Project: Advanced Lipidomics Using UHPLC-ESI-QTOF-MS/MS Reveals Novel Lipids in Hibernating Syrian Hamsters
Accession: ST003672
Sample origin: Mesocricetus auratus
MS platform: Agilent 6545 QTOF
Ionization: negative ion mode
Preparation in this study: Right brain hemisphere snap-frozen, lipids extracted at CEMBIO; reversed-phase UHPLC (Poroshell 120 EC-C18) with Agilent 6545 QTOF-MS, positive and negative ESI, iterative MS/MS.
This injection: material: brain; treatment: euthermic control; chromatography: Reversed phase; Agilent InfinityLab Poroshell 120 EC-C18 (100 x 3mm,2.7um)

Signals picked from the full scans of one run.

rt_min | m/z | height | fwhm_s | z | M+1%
14.33 | 552.031 | 8.5e2 | 12 | - | -
14.33 | 790.629 | 8.0e2 | 16 | - | -
14.34 | 120.923 | 7.7e2 | 50 | - | -
14.34 | 936.998 | 7.2e2 | 261 | - | -
14.36 | 921.868 | 9.7e2 | 8 | - | -
14.36 | 353.203 | 9.3e2 | 5 | - | -
14.36 | 734.963 | 8.0e2 | 66 | - | -
14.37 | 446.969 | 7.2e2 | 6 | - | -
14.38 | 341.268 | 1.1e3 | 108 | - | -
14.38 | 965.893 | 8.6e2 | 8 | - | -
14.39 | 920.864 | 1.2e3 | 7 | - | -
14.39 | 773.005 | 1.0e3 | 37 | - | -
14.40 | 540.980 | 8.1e2 | 318 | - | -
14.40 | 169.086 | 7.8e2 | 81 | - | -
14.41 | 964.891 | 1.2e3 | 7 | - | -
14.42 | 776.962 | 9.4e2 | 80 | - | -
14.42 | 591.019 | 7.9e2 | 13 | - | -
14.43 | 279.231 | 1.8e3 | 329 | - | -
14.44 | 187.096 | 1.6e3 | 310 | - | -
14.44 | 337.204 | 1.2e3 | 294 | - | -
14.48 | 858.948 | 8.1e2 | 66 | - | -
14.52 | 213.185 | 1.2e3 | 154 | - | -
14.53 | 340.202 | 3.5e3 | 343 | - | -
14.53 | 355.284 | 8.4e2 | 282 | - | -
14.54 | 731.007 | 7.3e2 | 36 | - | -
14.56 | 157.086 | 8.0e2 | 66 | - | -
14.57 | 482.297 | 1.1e3 | 4 | - | -
14.58 | 225.993 | 7.4e2 | 122 | - | -
14.60 | 591.023 | 8.2e2 | 16 | - | -
14.62 | 962.907 | 8.4e2 | 8 | 1 | 60
14.62 | 701.033 | 8.4e2 | 313 | - | -
14.62 | 495.441 | 8.5e2 | 91 | - | -
14.62 | 446.962 | 8.3e2 | 12 | - | -
14.62 | 455.026 | 7.5e2 | 164 | - | -
14.63 | 567.003 | 7.3e2 | 6 | - | -
14.65 | 788.961 | 8.2e2 | 13 | - | -
14.66 | 446.966 | 9.4e2 | 3 | - | -
14.66 | 503.205 | 8.2e2 | 62 | - | -
14.67 | 978.907 | 9.4e2 | 9 | - | -
14.67 | 934.879 | 9.4e2 | 9 | 1 | 68
14.69 | 297.151 | 4.7e3 | 345 | - | -
14.70 | 102.931 | 2.1e3 | 340 | - | -
14.71 | 427.017 | 2.8e3 | 342 | - | -
14.73 | 652.971 | 7.2e2 | 151 | - | -
14.77 | 446.962 | 8.2e2 | 5 | - | -
14.77 | 715.019 | 1.5e3 | 314 | - | -
14.78 | 113.022 | 1.7e3 | 125 | - | -
14.80 | 746.975 | 7.7e2 | 135 | - | -
14.80 | 207.011 | 7.7e2 | 22 | - | -
14.81 | 482.298 | 9.4e2 | 17 | - | -
14.82 | 850.822 | 7.8e2 | 9 | - | -
14.82 | 591.018 | 7.4e2 | 7 | - | -
14.85 | 648.030 | 7.5e2 | 255 | - | -
14.86 | 828.979 | 8.9e2 | 241 | - | -
14.87 | 241.216 | 3.0e3 | 400 | - | -
14.87 | 257.238 | 2.9e3 | 400 | - | -
14.87 | 567.001 | 7.2e2 | 3 | - | -
14.88 | 773.005 | 1.2e3 | 45 | - | -
14.89 | 591.021 | 7.4e2 | 22 | - | -
14.91 | 509.019 | 1.3e3 | 326 | - | -
14.92 | 940.954 | 1.1e3 | 10 | - | -
14.92 | 976.927 | 7.8e2 | 9 | - | -
14.93 | 101.001 | 1.2e3 | 6 | - | -
14.93 | 552.030 | 8.3e2 | 47 | - | -
14.93 | 331.035 | 7.4e2 | 49 | - | -
14.94 | 117.018 | 7.2e2 | 12 | - | -
14.96 | 948.895 | 1.4e3 | 8 | - | -
14.96 | 992.923 | 9.2e2 | 8 | 1 | 74
14.97 | 403.263 | 1.6e3 | 293 | - | -
14.97 | 870.970 | 7.4e2 | 12 | - | -
14.98 | 567.007 | 8.0e2 | 4 | - | -
14.99 | 471.032 | 9.2e2 | 120 | - | -
14.99 | 949.900 | 7.9e2 | 7 | - | -
15.00 | 143.021 | 1.3e3 | 53 | - | -
15.02 | 255.196 | 8.3e2 | 11 | - | -
15.02 | 813.007 | 1.7e3 | 310 | - | -
15.05 | 441.032 | 4.3e3 | 344 | - | -
15.05 | 788.967 | 7.2e2 | 25 | - | -
15.06 | 353.201 | 1.2e3 | 43 | - | -
15.07 | 157.086 | 7.5e2 | 8 | - | -
15.07 | 687.023 | 1.1e3 | 238 | - | -
15.10 | 253.082 | 1.3e3 | 15 | - | -
15.11 | 399.022 | 1.2e3 | 344 | - | -
15.13 | 731.005 | 7.2e2 | 37 | - | -
15.14 | 242.175 | 1.3e3 | 17 | - | -
15.14 | 872.948 | 9.5e2 | 138 | - | -
15.14 | 482.298 | 8.4e2 | 12 | - | -
15.14 | 566.993 | 8.3e2 | 6 | - | -
15.17 | 842.962 | 8.5e2 | 118 | - | -
15.17 | 676.995 | 8.0e2 | 101 | - | -
15.20 | 288.994 | 7.6e2 | 125 | - | -
15.21 | 305.055 | 8.7e2 | 5 | - | -
15.22 | 139.005 | 7.3e2 | 56 | - | -
15.24 | 868.001 | 1.0e3 | 355 | - | -
15.25 | 137.024 | 7.8e2 | 16 | - | -
15.27 | 145.049 | 7.8e2 | 21 | - | -
15.27 | 870.968 | 7.2e2 | 27 | - | -
15.27 | 482.297 | 1.1e3 | 6 | - | -
15.28 | 565.024 | 3.3e3 | 337 | - | -
15.28 | 199.096 | 7.7e2 | 20 | - | -
15.30 | 475.405 | 9.9e2 | 195 | - | -
15.31 | 962.911 | 7.5e2 | 8 | - | -
15.31 | 1006.940 | 7.4e2 | 8 | - | -
15.34 | 868.993 | 7.6e2 | 162 | - | -
15.34 | 910.991 | 7.3e2 | 20 | - | -
15.35 | 818.949 | 8.2e2 | 112 | - | -
15.37 | 446.967 | 8.0e2 | 9 | - | -
15.37 | 955.970 | 1.2e3 | 311 | - | -
15.38 | 940.952 | 9.8e2 | 5 | - | -
15.38 | 387.217 | 8.4e2 | 323 | - | -
15.39 | 185.081 | 1.2e3 | 54 | - | -
15.42 | 446.979 | 7.2e2 | 3 | - | -
15.45 | 461.335 | 8.4e2 | 276 | - | -
15.47 | 269.211 | 1.9e3 | 348 | - | -
15.47 | 185.117 | 7.2e2 | 20 | - | -
15.47 | 648.999 | 7.3e2 | 9 | - | -
15.48 | 591.021 | 8.3e2 | 55 | - | -
15.50 | 446.964 | 1.0e3 | 6 | - | -
15.50 | 401.018 | 7.4e2 | 122 | - | -
15.51 | 221.153 | 7.2e2 | 25 | - | -
15.52 | 228.204 | 7.7e2 | 10 | - | -
15.53 | 305.055 | 1.1e3 | 7 | - | -
15.57 | 241.179 | 7.4e2 | 68 | - | -
15.58 | 482.319 | 1.2e3 | 108 | - | -
15.58 | 489.189 | 1.0e3 | 29 | - | -
15.59 | 138.019 | 9.1e2 | 225 | - | -
15.59 | 313.237 | 7.6e2 | 94 | - | -
15.60 | 199.006 | 9.4e2 | 99 | - | -
15.62 | 381.232 | 7.4e2 | 115 | - | -
15.62 | 605.023 | 1.3e3 | 62 | - | -
15.63 | 583.244 | 9.3e2 | 183 | - | -
15.63 | 610.970 | 8.4e2 | 2 | - | -
15.64 | 619.032 | 1.1e3 | 238 | - | -
15.64 | 1020.959 | 9.7e2 | 13 | - | -
15.65 | 976.927 | 1.0e3 | 8 | - | -
15.65 | 965.998 | 9.5e2 | 344 | - | -
15.65 | 173.080 | 7.4e2 | 13 | - | -
15.67 | 238.073 | 8.3e2 | 39 | - | -
15.67 | 977.929 | 7.2e2 | 9 | - | -
15.68 | 689.015 | 1.4e3 | 291 | - | -
15.69 | 446.966 | 1.1e3 | 7 | - | -
15.69 | 139.005 | 9.0e2 | 64 | - | -
15.71 | 255.196 | 8.9e2 | 5 | - | -
15.71 | 788.965 | 7.4e2 | 65 | - | -
15.74 | 132.922 | 3.0e3 | 346 | - | -
15.75 | 421.202 | 1.4e3 | 192 | - | -
15.77 | 567.001 | 8.6e2 | 12 | - | -
15.78 | 270.251 | 1.0e3 | 20 | - | -
15.79 | 1051.945 | 8.0e2 | 330 | - | -
15.80 | 498.992 | 7.9e2 | 122 | - | -
15.80 | 181.991 | 7.6e2 | 42 | - | -
15.81 | 568.975 | 2.2e3 | 322 | - | -
15.83 | 446.961 | 8.1e2 | 7 | - | -
15.85 | 305.055 | 8.7e2 | 2 | - | -
15.85 | 858.945 | 8.1e2 | 21 | - | -
15.86 | 194.081 | 9.7e2 | 69 | - | -
15.86 | 282.952 | 8.9e2 | 27 | - | -
15.87 | 327.182 | 1.4e3 | 199 | - | -
15.91 | 446.969 | 8.5e2 | 3 | - | -
15.92 | 746.975 | 7.3e2 | 87 | - | -
15.92 | 119.946 | 1.0e3 | 23 | - | -
15.93 | 776.961 | 9.4e2 | 185 | - | -
15.95 | 729.026 | 1.6e3 | 314 | - | -
15.95 | 582.369 | 8.4e2 | 17 | - | -
15.97 | 280.977 | 1.2e3 | 61 | - | -
15.98 | 224.022 | 8.9e2 | 43 | - | -
15.98 | 446.962 | 7.8e2 | 4 | - | -
15.99 | 790.946 | 7.9e2 | 205 | - | -
15.99 | 282.954 | 7.7e2 | 11 | - | -
16.00 | 910.992 | 7.8e2 | 39 | - | -
16.01 | 327.181 | 1.3e3 | 3 | - | -
16.01 | 832.932 | 8.4e2 | 194 | - | -
16.01 | 571.192 | 8.2e2 | 168 | - | -
16.02 | 407.186 | 1.8e3 | 335 | 1 | 29
16.02 | 580.996 | 8.0e2 | 129 | - | -
16.02 | 458.977 | 7.4e2 | 29 | - | -
16.02 | 265.146 | 3.4e3 | 346 | 1 | 17
16.04 | 325.147 | 7.2e2 | 3 | - | -
16.06 | 465.466 | 7.8e2 | 56 | - | -
16.07 | 523.367 | 8.0e2 | 64 | - | -
16.07 | 663.002 | 7.9e2 | 26 | - | -
16.11 | 941.999 | 7.2e2 | 26 | - | -
16.12 | 169.086 | 7.5e2 | 73 | - | -
16.13 | 567.005 | 7.8e2 | 13 | - | -
16.15 | 605.022 | 1.2e3 | 8 | - | -
16.15 | 595.023 | 8.4e2 | 278 | - | -
16.15 | 180.922 | 7.2e2 | 26 | - | -
16.17 | 236.077 | 5.7e3 | 369 | - | -
16.17 | 446.961 | 9.9e2 | 9 | - | -
16.17 | 110.975 | 7.2e2 | 35 | - | -
16.17 | 818.952 | 7.6e2 | 18 | - | -
16.18 | 313.166 | 1.3e3 | 171 | - | -
16.19 | 552.028 | 8.5e2 | 38 | - | -
16.19 | 221.153 | 7.3e2 | 84 | - | -
16.20 | 183.101 | 2.1e3 | 370 | - | -
16.20 | 860.924 | 1.0e3 | 291 | - | -
16.22 | 858.947 | 9.2e2 | 71 | - | -
16.25 | 647.027 | 3.1e3 | 326 | - | -
16.25 | 814.988 | 2.1e3 | 299 | - | -
16.25 | 359.186 | 1.1e3 | 32 | - | -
